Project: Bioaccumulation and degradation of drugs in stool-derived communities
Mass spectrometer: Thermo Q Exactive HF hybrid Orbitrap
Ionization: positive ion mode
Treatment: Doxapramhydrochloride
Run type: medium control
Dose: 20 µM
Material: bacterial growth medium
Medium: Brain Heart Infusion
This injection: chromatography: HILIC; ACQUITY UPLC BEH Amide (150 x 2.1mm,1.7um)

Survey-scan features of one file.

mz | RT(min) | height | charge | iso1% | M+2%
199.0006 | 0.37 | 3.4e5 | - | - | -
537.5357 | 0.37 | 3.4e5 | 1 | 38 | -
137.9878 | 0.37 | 3.3e5 | - | - | -
200.9958 | 0.38 | 4.0e6 | - | - | -
488.1940 | 0.38 | 1.8e6 | - | - | -
87.0443 | 0.38 | 1.3e6 | - | - | -
201.9911 | 0.38 | 9.9e5 | - | - | -
182.9776 | 0.38 | 8.1e5 | - | - | -
279.1591 | 0.38 | 7.0e5 | - | - | -
183.0004 | 0.38 | 3.4e5 | - | - | -
351.2353 | 0.38 | 3.3e6 | 1 | 21 | -
205.1435 | 0.38 | 2.2e6 | - | - | -
358.2014 | 0.38 | 1.5e6 | - | - | -
605.3918 | 0.38 | 1.3e6 | 1 | 42 | -
222.1701 | 0.38 | 9.3e5 | - | - | -
207.1380 | 0.38 | 6.4e5 | - | - | -
228.0075 | 0.38 | 5.2e5 | - | - | -
158.1540 | 0.38 | 4.7e5 | - | - | -
135.0806 | 0.38 | 4.5e5 | - | - | -
338.3418 | 0.39 | 4.1e6 | 1 | 25 | -
177.1122 | 0.39 | 2.2e6 | - | - | -
226.1802 | 0.39 | 1.5e6 | - | - | -
220.1697 | 0.39 | 8.1e5 | - | - | -
244.1908 | 0.39 | 6.1e5 | - | - | -
384.3474 | 0.39 | 5.6e5 | - | - | -
139.9987 | 0.39 | 5.1e5 | - | - | -
209.1536 | 0.39 | 4.3e5 | - | - | -
182.0222 | 0.39 | 3.7e5 | - | - | -
192.1384 | 0.39 | 3.4e5 | - | - | -
559.1655 | 0.40 | 3.5e6 | 1 | 30 | -
600.1922 | 0.40 | 3.1e6 | 1 | 39 | 32
359.3159 | 0.40 | 2.4e6 | - | - | -
130.0500 | 0.40 | 2.4e6 | - | - | -
179.1543 | 0.40 | 2.2e6 | - | - | -
454.2618 | 0.40 | 2.0e6 | 1 | 24 | -
248.1477 | 0.40 | 1.9e6 | - | - | -
500.2673 | 0.40 | 1.8e6 | - | - | -
592.3902 | 0.40 | 1.7e6 | - | - | -
213.1388 | 0.40 | 1.7e6 | - | - | -
239.1278 | 0.40 | 1.6e6 | - | - | -
217.1071 | 0.40 | 1.2e6 | - | - | -
163.0754 | 0.40 | 1.0e6 | - | - | -
165.1387 | 0.40 | 7.9e5 | - | - | -
393.2197 | 0.40 | 6.6e5 | - | - | -
421.2513 | 0.40 | 5.7e5 | - | - | -
457.2451 | 0.40 | 3.4e5 | - | - | -
438.2670 | 0.40 | 3.4e5 | - | - | -
598.1967 | 0.40 | 3.3e5 | - | - | -
331.2845 | 0.40 | 3.4e6 | 1 | 21 | -
426.2304 | 0.40 | 2.7e6 | 1 | 23 | -
172.9564 | 0.40 | 2.7e6 | - | - | -
234.1322 | 0.40 | 2.5e6 | 2 | 25 | -
472.2361 | 0.40 | 2.4e6 | 1 | 29 | -
381.2978 | 0.40 | 1.9e6 | - | - | -
135.0918 | 0.40 | 1.4e6 | - | - | -
188.0006 | 0.40 | 1.0e6 | - | - | -
178.1227 | 0.40 | 9.5e5 | - | - | -
313.2738 | 0.40 | 8.4e5 | - | - | -
147.1128 | 0.40 | 8.3e5 | - | - | -
174.9534 | 0.40 | 7.9e5 | - | - | -
175.1190 | 0.40 | 7.7e5 | - | - | -
376.3424 | 0.40 | 6.9e5 | - | - | -
199.9753 | 0.40 | 6.4e5 | - | - | -
239.2369 | 0.40 | 4.9e5 | - | - | -
529.1387 | 0.40 | 4.6e5 | - | - | -
424.3632 | 0.40 | 3.5e5 | - | - | -
572.1608 | 0.41 | 4.4e6 | 1 | 31 | 20
355.2844 | 0.41 | 4.0e6 | - | - | -
373.2951 | 0.41 | 3.3e6 | - | - | -
222.1853 | 0.41 | 2.7e6 | - | - | -
250.1648 | 0.41 | 1.8e6 | - | - | -
310.1802 | 0.41 | 1.6e6 | - | - | -
348.3111 | 0.41 | 1.5e6 | - | - | -
226.0122 | 0.41 | 1.3e6 | - | - | -
151.1230 | 0.41 | 8.8e5 | - | - | -
150.0914 | 0.41 | 8.8e5 | - | - | -
64.0163 | 0.41 | 8.2e5 | - | - | -
369.2463 | 0.41 | 5.6e5 | - | - | -
570.1654 | 0.41 | 4.9e5 | - | - | -
290.1865 | 0.41 | 4.4e5 | - | - | -
170.9852 | 0.41 | 3.4e5 | - | - | -
345.2638 | 0.42 | 3.9e6 | - | - | -
73.0653 | 0.42 | 2.9e6 | - | - | -
229.1337 | 0.42 | 1.7e6 | - | - | -
228.1960 | 0.42 | 1.7e6 | - | - | -
311.1851 | 0.42 | 1.6e6 | - | - | -
209.1649 | 0.42 | 1.2e6 | - | - | -
164.1071 | 0.42 | 1.1e6 | - | - | -
262.0746 | 0.42 | 1.1e6 | - | - | -
306.2178 | 0.42 | 1.0e6 | - | - | -
112.0759 | 0.42 | 9.7e5 | - | - | -
186.1490 | 0.42 | 6.9e5 | - | - | -
434.2467 | 0.42 | 6.8e5 | - | - | -
222.1125 | 0.42 | 5.6e5 | - | - | -
95.0859 | 0.42 | 4.7e5 | - | - | -
200.1646 | 0.42 | 4.0e5 | - | - | -
162.0914 | 0.42 | 3.4e5 | - | - | -
138.0914 | 0.42 | 3.4e6 | - | - | -
184.1333 | 0.42 | 1.8e6 | - | - | -
170.1176 | 0.42 | 1.7e6 | - | - | -
422.3476 | 0.42 | 1.5e6 | - | - | -
218.1177 | 0.42 | 1.4e6 | - | - | -
146.0601 | 0.42 | 1.3e6 | - | - | -
194.1177 | 0.42 | 1.3e6 | - | - | -
267.1705 | 0.42 | 1.2e6 | - | - | -
215.1179 | 0.42 | 1.0e6 | - | - | -
151.0754 | 0.42 | 9.4e5 | - | - | -
236.1282 | 0.42 | 9.0e5 | - | - | -
343.2232 | 0.42 | 8.9e5 | - | - | -
315.1915 | 0.42 | 8.4e5 | - | - | -
117.0913 | 0.42 | 7.8e5 | - | - | -
183.9845 | 0.42 | 7.8e5 | - | - | -
97.0651 | 0.42 | 7.7e5 | - | - | -
89.0601 | 0.42 | 7.6e5 | - | - | -
251.1853 | 0.42 | 7.4e5 | - | - | -
192.1020 | 0.42 | 7.3e5 | - | - | -
184.0969 | 0.42 | 7.2e5 | - | - | -
116.1072 | 0.42 | 6.5e5 | - | - | -
240.1231 | 0.42 | 6.4e5 | - | - | -
148.0758 | 0.42 | 6.3e5 | - | - | -
450.3792 | 0.42 | 6.2e5 | - | - | -
198.1126 | 0.42 | 6.1e5 | - | - | -
228.1231 | 0.42 | 6.1e5 | - | - | -
208.1332 | 0.42 | 5.9e5 | - | - | -
172.1332 | 0.42 | 5.7e5 | - | - | -
308.1969 | 0.42 | 5.3e5 | - | - | -
340.1659 | 0.42 | 5.3e5 | - | - | -
246.1127 | 0.42 | 5.2e5 | - | - | -
179.0816 | 0.42 | 5.0e5 | - | - | -
206.0812 | 0.42 | 4.8e5 | - | - | -
194.0814 | 0.42 | 4.8e5 | - | - | -
182.0813 | 0.42 | 4.7e5 | - | - | -
233.1286 | 0.42 | 4.7e5 | - | - | -
187.0868 | 0.42 | 4.6e5 | - | - | -
200.0919 | 0.42 | 4.0e5 | - | - | -
220.0969 | 0.42 | 3.8e5 | - | - | -
115.0756 | 0.42 | 3.3e5 | - | - | -
135.1017 | 0.43 | 4.3e6 | - | - | -
193.1700 | 0.43 | 4.2e6 | - | - | -
181.1336 | 0.43 | 3.3e6 | - | - | -
111.0205 | 0.43 | 3.1e6 | - | - | -
227.1755 | 0.43 | 3.1e6 | - | - | -
116.1436 | 0.43 | 2.9e6 | - | - | -
210.1126 | 0.43 | 2.7e6 | - | - | -
213.1598 | 0.43 | 2.7e6 | - | - | -
110.5221 | 0.43 | 2.6e6 | - | - | -
224.0117 | 0.43 | 2.5e6 | - | - | -
359.8187 | 0.43 | 2.5e6 | - | - | -
207.1857 | 0.43 | 2.5e6 | - | - | -
430.2009 | 0.43 | 2.3e6 | - | - | -
393.1221 | 0.43 | 2.0e6 | - | - | -
138.0551 | 0.43 | 1.9e6 | - | - | -
193.1337 | 0.43 | 1.7e6 | - | - | -
368.1268 | 0.43 | 1.7e6 | - | - | -
154.0863 | 0.43 | 1.6e6 | - | - | -
354.1113 | 0.43 | 1.6e6 | - | - | -
166.0975 | 0.43 | 1.5e6 | - | - | -
178.0863 | 0.43 | 1.4e6 | - | - | -
120.0446 | 0.43 | 1.4e6 | - | - | -
182.1176 | 0.43 | 1.3e6 | - | - | -
274.2742 | 0.43 | 1.3e6 | - | - | -
261.1599 | 0.43 | 1.3e6 | 1 | 28 | -
168.1020 | 0.43 | 1.3e6 | - | - | -
241.0972 | 0.43 | 1.3e6 | - | - | -
356.2544 | 0.43 | 1.2e6 | - | - | -
195.1493 | 0.43 | 1.2e6 | - | - | -
253.1547 | 0.43 | 1.2e6 | - | - | -
130.1591 | 0.43 | 1.2e6 | - | - | -
227.1543 | 0.43 | 1.2e6 | - | - | -
209.1286 | 0.43 | 1.1e6 | - | - | -
166.1227 | 0.43 | 1.1e6 | - | - | -
453.3073 | 0.43 | 1.1e6 | - | - | -
112.0182 | 0.43 | 1.1e6 | - | - | -
196.1334 | 0.43 | 1.1e6 | - | - | -
342.1815 | 0.43 | 1.0e6 | - | - | -
230.1176 | 0.43 | 1.0e6 | - | - | -
219.1129 | 0.43 | 1.0e6 | - | - | -
169.9774 | 0.43 | 1.0e6 | - | - | -
241.1698 | 0.43 | 1.0e6 | - | - | -
140.0707 | 0.43 | 9.8e5 | - | - | -
196.0969 | 0.43 | 9.7e5 | - | - | -
332.9112 | 0.43 | 9.7e5 | - | - | -
136.0758 | 0.43 | 9.4e5 | - | - | -
190.0863 | 0.43 | 9.2e5 | - | - | -
191.1179 | 0.43 | 8.5e5 | - | - | -
122.0602 | 0.43 | 8.3e5 | - | - | -
201.1024 | 0.43 | 8.2e5 | - | - | -
65.0061 | 0.43 | 7.9e5 | - | - | -
223.1442 | 0.43 | 7.8e5 | - | - | -
361.0848 | 0.43 | 7.7e5 | - | - | -
311.0688 | 0.43 | 7.7e5 | - | - | -
350.1002 | 0.43 | 7.5e5 | - | - | -
418.2339 | 0.43 | 7.4e5 | - | - | -
173.0923 | 0.43 | 7.4e5 | - | - | -
208.0970 | 0.43 | 7.3e5 | - | - | -
247.1442 | 0.43 | 7.2e5 | - | - | -
205.0173 | 0.43 | 6.8e5 | - | - | -
219.1744 | 0.43 | 6.6e5 | - | - | -
225.1234 | 0.43 | 6.5e5 | - | - | -
235.0866 | 0.43 | 6.5e5 | - | - | -
